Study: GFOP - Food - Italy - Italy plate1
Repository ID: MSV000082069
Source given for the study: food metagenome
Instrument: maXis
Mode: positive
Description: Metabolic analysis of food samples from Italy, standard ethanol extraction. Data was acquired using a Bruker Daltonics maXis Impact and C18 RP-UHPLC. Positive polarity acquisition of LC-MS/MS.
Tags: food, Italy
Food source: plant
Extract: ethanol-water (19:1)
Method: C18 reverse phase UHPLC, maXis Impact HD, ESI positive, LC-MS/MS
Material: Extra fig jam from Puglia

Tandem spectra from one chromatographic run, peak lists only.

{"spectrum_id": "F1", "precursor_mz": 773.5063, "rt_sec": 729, "ions": [[170.9751, 3], [195.0016, 4], [327.2271, 11], [469.2722, 9], [470.2686, 3], [491.2488, 6], [492.2549, 2], [641.5085, 14], [642.5180, 4], [771.4901, 5], [773.5087, 100]]}

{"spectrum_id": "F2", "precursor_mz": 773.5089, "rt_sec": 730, "ions": [[170.9778, 4], [194.9999, 2], [327.2252, 13], [328.2291, 3], [469.2689, 13], [470.2729, 2], [491.2511, 8], [492.2628, 4], [771.4929, 4], [773.5076, 100]]}

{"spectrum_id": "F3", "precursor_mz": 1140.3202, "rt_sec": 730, "ions": [[309.2778, 13], [310.2817, 4], [1137.8344, 2], [1140.3180, 100]]}

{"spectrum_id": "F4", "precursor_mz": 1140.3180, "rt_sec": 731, "ions": [[309.2781, 11], [310.2753, 2], [701.4655, 2], [1137.8353, 2], [1140.3163, 100]]}

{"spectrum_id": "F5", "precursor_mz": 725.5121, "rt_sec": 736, "ions": [[148.9963, 100], [577.5217, 25], [578.5213, 10], [599.5002, 34], [600.5009, 16], [603.5326, 37], [604.5374, 10], [625.5121, 14], [626.5201, 11], [685.4357, 54], [686.4399, 24], [687.4402, 8], [723.4922, 30], [725.5109, 54]]}

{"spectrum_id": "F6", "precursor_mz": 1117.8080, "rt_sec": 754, "ions": [[309.2810, 14], [310.2815, 4], [1117.8060, 100]]}

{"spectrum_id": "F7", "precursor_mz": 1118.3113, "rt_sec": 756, "ions": [[309.2789, 17], [310.2771, 4], [1115.8135, 3], [1118.3042, 100]]}

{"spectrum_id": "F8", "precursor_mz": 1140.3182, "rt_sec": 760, "ions": [[309.2790, 18], [310.2776, 4], [1137.8397, 2], [1140.3188, 100]]}

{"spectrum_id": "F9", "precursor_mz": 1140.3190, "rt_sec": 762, "ions": [[309.2787, 15], [310.2828, 3], [1140.3185, 100]]}

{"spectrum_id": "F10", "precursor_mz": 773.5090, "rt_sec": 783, "ions": [[170.9790, 6], [195.0004, 2], [327.2263, 11], [469.2677, 7], [470.2679, 3], [491.2485, 12], [492.2600, 3], [770.4623, 3], [770.6061, 3], [771.5011, 8], [773.5068, 100]]}
